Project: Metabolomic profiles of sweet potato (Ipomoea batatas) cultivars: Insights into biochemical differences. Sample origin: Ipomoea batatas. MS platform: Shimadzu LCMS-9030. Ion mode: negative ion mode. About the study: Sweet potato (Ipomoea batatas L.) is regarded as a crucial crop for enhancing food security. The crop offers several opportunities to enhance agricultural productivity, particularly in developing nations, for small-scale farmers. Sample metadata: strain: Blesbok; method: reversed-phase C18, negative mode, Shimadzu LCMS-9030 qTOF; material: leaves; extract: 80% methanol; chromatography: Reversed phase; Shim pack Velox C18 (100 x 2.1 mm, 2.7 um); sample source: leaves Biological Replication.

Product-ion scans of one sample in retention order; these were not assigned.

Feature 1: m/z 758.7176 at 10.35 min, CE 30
712.538	100
532.475	35
550.484	18
119.035	9
712.704	6
101.024	5
179.055	5

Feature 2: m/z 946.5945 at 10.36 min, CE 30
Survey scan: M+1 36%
130.943	100
100.932	42

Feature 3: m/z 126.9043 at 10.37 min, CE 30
126.905	100

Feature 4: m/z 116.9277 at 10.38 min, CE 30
100.929	100

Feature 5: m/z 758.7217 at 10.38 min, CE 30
712.538	100
532.474	33
550.486	14
179.056	7
119.034	7

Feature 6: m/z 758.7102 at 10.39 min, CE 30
712.539	100
532.474	42
550.485	18
179.056	6
119.034	5
271.228	4

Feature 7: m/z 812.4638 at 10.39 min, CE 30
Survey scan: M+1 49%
776.444	100
812.467	48

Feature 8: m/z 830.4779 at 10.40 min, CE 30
116.928	100
814.572	8

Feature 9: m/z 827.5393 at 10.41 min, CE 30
112.985	100
713.538	94
537.272	26

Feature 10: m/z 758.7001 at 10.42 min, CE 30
712.538	100
532.475	39
550.484	17
179.057	7
119.034	5
271.228	5
101.024	4
712.688	4

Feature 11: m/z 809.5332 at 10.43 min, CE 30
567.122	100

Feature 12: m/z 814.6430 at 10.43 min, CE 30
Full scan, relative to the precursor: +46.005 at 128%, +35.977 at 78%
410.361	100
814.643	82

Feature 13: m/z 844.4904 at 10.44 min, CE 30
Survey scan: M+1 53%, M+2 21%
130.944	100
100.933	27

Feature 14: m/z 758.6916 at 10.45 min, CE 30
712.539	100
532.475	35
550.485	22
179.056	8
119.035	6
101.024	4

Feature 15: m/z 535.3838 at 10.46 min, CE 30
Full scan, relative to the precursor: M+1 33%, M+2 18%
489.381	100

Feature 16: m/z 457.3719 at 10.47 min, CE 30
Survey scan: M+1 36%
385.316	100
457.373	38
313.258	24

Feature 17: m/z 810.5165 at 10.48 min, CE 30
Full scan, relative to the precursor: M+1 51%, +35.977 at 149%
810.516	100

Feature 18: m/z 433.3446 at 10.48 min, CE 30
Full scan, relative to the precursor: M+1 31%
433.346	100
265.159	51
152.995	32

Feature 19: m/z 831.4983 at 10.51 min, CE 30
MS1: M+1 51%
831.508	100
116.929	24
117.928	11

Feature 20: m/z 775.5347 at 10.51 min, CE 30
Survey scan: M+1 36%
487.374	100

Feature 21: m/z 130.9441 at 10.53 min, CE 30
100.933	100

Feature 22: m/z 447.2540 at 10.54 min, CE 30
279.233	100

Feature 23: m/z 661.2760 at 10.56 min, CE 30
152.995	100
171.006	88
255.234	41
256.233	40
661.273	29
147.881	17

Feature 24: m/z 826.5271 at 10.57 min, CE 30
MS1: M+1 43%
112.985	100
523.224	33

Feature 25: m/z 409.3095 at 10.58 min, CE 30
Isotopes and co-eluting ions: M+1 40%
409.312	100
335.241	19

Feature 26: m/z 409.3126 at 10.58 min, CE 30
409.311	100
242.386	7

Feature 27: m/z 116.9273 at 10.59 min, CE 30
100.926	100

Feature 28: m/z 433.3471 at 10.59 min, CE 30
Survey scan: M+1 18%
433.344	100
265.159	31

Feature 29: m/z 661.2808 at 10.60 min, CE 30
171.006	100
152.995	76
433.238	51
255.236	49

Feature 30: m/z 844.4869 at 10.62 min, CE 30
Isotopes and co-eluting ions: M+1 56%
130.944	100
100.933	83

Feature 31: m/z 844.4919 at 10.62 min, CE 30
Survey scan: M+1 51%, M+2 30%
130.943	100
100.933	64
505.790	6

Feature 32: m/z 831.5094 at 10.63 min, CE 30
831.506	100
117.928	12

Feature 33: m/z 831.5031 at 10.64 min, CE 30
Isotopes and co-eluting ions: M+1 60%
831.505	100
241.012	10

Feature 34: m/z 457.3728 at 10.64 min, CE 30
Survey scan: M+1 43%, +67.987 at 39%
385.315	100
457.373	51

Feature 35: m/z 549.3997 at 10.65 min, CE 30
354.510	100

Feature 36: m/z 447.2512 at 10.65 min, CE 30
279.233	100

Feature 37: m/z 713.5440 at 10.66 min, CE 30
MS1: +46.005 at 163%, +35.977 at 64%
279.233	100

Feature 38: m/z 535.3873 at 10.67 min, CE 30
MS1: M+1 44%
489.373	100
507.410	89
396.607	46

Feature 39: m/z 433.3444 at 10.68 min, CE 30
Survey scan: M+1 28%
433.347	100
265.157	41

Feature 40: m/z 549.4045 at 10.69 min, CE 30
269.050	100
223.268	74

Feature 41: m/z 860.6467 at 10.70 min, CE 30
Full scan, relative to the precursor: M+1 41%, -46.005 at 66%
814.646	100

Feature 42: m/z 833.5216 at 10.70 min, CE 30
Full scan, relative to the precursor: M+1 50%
833.522	100
496.064	11
255.234	9

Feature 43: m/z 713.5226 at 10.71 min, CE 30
279.232	100

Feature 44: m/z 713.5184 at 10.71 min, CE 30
283.261	100
279.233	93
281.244	67

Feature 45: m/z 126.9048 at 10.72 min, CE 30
126.906	100

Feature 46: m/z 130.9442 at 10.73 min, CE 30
100.933	100

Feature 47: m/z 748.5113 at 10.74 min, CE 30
712.537	100

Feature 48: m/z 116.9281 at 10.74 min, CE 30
100.924	100

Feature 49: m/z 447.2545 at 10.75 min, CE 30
279.234	100

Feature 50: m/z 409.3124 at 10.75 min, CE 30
409.311	100
335.233	15

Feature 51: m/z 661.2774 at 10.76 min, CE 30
152.996	100
171.005	46
519.305	26

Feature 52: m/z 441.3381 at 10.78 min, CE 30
441.337	100

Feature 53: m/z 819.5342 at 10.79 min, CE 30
277.215	100
433.703	33

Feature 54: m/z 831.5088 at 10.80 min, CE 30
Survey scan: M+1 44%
831.506	100
241.009	15

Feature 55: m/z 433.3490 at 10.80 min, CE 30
433.345	100

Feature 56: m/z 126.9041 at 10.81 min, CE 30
126.905	100

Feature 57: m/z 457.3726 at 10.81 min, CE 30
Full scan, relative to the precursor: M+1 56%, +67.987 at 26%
385.315	100
457.373	63
313.253	16

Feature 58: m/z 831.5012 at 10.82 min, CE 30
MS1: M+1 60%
831.510	100
241.014	16

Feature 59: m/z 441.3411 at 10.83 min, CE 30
441.339	100
145.029	17
163.041	9
118.040	9

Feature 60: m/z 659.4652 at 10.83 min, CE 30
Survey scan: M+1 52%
255.233	100
423.253	91
253.218	25
341.987	8
330.785	5

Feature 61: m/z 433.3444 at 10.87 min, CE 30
433.347	100
265.153	39

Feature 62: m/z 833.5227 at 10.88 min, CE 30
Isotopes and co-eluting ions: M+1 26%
833.519	100

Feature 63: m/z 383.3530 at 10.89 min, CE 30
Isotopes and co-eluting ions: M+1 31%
337.346	100

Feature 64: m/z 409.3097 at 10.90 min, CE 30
409.313	100

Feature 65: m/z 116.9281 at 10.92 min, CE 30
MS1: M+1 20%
100.924	100

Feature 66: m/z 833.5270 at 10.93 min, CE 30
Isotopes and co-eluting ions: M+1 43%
833.521	100

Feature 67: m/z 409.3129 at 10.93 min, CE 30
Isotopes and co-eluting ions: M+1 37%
409.313	100

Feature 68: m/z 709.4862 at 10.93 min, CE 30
279.233	100

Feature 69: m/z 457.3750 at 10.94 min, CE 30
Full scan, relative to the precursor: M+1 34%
385.313	100
457.374	28
367.305	8
248.315	5

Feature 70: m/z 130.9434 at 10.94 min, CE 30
100.934	100

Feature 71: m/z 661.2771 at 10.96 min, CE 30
152.996	100
171.007	87
255.232	68

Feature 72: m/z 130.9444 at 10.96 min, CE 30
100.933	100

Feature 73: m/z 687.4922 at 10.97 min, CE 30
280.238	100
255.229	35

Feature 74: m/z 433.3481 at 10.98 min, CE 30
433.348	100
265.157	47
152.995	33

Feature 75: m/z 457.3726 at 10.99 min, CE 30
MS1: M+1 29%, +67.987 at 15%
385.315	100
457.374	61
313.259	18

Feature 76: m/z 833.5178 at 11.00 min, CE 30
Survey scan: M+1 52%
833.518	100
391.222	13

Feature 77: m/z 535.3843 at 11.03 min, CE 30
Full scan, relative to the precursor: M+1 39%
489.375	100

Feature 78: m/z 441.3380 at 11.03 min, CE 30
441.338	100
145.028	31

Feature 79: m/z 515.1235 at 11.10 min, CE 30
179.035	100
279.236	25
176.509	17

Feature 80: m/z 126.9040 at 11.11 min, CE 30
126.904	100

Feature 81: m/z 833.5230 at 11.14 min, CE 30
833.524	100
322.229	12
180.906	10

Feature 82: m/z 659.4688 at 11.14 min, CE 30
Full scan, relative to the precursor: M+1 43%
255.234	100
423.251	64
167.010	17

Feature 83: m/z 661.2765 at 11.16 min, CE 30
171.005	100
152.996	94

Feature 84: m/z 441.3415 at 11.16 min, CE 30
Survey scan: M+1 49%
441.338	100
145.029	13
118.041	7
163.040	7

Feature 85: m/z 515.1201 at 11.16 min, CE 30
191.055	100

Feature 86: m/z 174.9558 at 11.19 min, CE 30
118.965	100

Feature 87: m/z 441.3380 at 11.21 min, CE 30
441.338	100
145.028	37

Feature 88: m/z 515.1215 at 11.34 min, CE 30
179.036	100

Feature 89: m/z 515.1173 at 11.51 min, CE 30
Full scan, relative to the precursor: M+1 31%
191.056	100

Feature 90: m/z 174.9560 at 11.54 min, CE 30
116.616	100

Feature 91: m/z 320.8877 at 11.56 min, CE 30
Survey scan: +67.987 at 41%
146.959	100

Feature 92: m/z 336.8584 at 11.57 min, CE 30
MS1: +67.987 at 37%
102.948	100

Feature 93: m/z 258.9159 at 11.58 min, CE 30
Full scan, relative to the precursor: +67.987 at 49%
102.948	100

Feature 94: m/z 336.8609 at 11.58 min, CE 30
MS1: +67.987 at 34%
102.948	100

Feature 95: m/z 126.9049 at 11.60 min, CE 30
126.904	100

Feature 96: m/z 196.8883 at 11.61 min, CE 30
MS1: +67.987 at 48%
152.894	100

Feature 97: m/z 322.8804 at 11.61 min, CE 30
102.948	100

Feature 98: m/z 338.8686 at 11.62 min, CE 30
130.888	100
146.937	55

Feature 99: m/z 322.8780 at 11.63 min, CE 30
102.948	100

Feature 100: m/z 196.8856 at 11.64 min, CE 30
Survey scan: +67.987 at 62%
152.894	100
